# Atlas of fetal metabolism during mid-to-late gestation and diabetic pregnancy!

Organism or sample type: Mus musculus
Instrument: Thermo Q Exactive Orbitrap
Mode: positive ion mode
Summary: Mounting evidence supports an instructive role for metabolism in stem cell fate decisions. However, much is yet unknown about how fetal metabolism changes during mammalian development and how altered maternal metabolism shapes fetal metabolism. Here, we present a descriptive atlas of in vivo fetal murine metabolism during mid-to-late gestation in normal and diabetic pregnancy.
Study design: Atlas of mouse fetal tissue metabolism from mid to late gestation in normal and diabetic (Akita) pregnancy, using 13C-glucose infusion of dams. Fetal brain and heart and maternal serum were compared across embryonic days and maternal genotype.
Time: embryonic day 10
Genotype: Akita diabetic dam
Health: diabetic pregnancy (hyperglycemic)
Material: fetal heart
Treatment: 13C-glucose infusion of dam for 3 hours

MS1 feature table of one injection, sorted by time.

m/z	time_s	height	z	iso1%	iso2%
188.948	1430	6.1e3	-	-	-
249.960	1430	5.8e3	-	-	-
186.952	1433	1.3e4	-	-	-
196.012	1433	9.7e3	-	-	-
194.997	1444	2.5e4	-	-	-
169.002	1444	8.8e3	-	-	-
244.263	1444	5.7e3	-	-	-
202.963	1451	8.6e3	-	-	-
159.149	1476	7.2e3	-	-	-
212.179	1490	1.2e4	-	-	-
171.120	1490	6.1e3	-	-	-
184.966	1490	4.9e3	-	-	-
194.154	1494	9.0e3	-	-	-
212.105	1512	2.3e4	-	-	-
213.094	1512	2.2e4	-	-	-
171.120	1512	9.0e3	-	-	-
231.250	1512	8.8e3	-	-	-
536.164	1512	7.9e3	-	-	-
91.055	1512	7.6e3	-	-	-
278.083	1512	6.7e3	-	-	-
239.128	1512	6.5e3	-	-	-
208.191	1512	6.0e3	-	-	-
171.104	1512	6.0e3	-	-	-
162.112	1512	5.9e3	-	-	-
366.209	1512	5.9e3	-	-	-
468.388	1512	5.8e3	-	-	-
456.019	1512	5.8e3	-	-	-
161.117	1512	5.7e3	-	-	-
166.143	1512	5.7e3	-	-	-
134.081	1512	5.6e3	-	-	-
180.113	1512	5.2e3	-	-	-
215.138	1512	5.2e3	-	-	-
243.195	1512	5.2e3	-	-	-
241.216	1512	5.2e3	-	-	-
231.158	1512	5.1e3	-	-	-
211.143	1512	5.1e3	-	-	-
211.096	1512	5.1e3	-	-	-
309.180	1512	5.1e3	-	-	-
332.330	1512	5.0e3	-	-	-
140.070	1512	4.9e3	-	-	-
190.116	1512	4.9e3	-	-	-
371.314	1512	4.9e3	-	-	-
210.072	1512	4.9e3	-	-	-
212.015	1519	1.4e4	-	-	-
230.247	1522	5.6e4	-	-	-
212.116	1522	1.2e4	-	-	-
212.074	1522	1.0e4	-	-	-
212.071	1526	1.1e4	-	-	-
168.138	1530	5.0e3	-	-	-
212.104	1533	2.4e4	-	-	-
304.299	1536	1.5e4	-	-	-
226.122	1536	4.9e3	-	-	-
212.175	1540	2.0e4	-	-	-
171.105	1540	5.8e3	-	-	-
212.063	1544	3.0e4	-	-	-
202.216	1550	2.2e4	-	-	-
536.163	1561	5.3e3	-	-	-
490.979	1565	5.2e3	-	-	-
228.268	1568	9.0e3	-	-	-
171.120	1568	7.5e3	-	-	-
212.108	1571	1.0e4	-	-	-
212.136	1575	1.5e4	-	-	-
234.037	1575	5.8e3	-	-	-
171.088	1582	8.9e3	-	-	-
194.154	1585	6.3e3	-	-	-
212.081	1592	1.5e4	-	-	-
212.015	1596	2.1e4	-	-	-
200.237	1596	9.0e3	-	-	-
158.190	1603	2.9e4	-	-	-
212.063	1603	2.7e4	-	-	-
212.078	1603	9.5e3	-	-	-
171.120	1603	8.1e3	-	-	-
212.111	1606	7.8e3	-	-	-
214.216	1606	6.7e3	-	-	-
452.393	1610	5.1e3	-	-	-
186.221	1613	3.8e4	1	15	-
239.128	1624	5.1e3	-	-	-
127.075	1627	5.5e3	-	-	-
234.036	1631	6.1e3	-	-	-
171.105	1631	6.0e3	-	-	-
212.059	1634	4.2e4	-	-	-
251.127	1638	5.2e3	-	-	-
404.205	1638	5.0e3	-	-	-
212.050	1641	9.4e3	-	-	-
212.058	1661	3.3e4	-	-	-
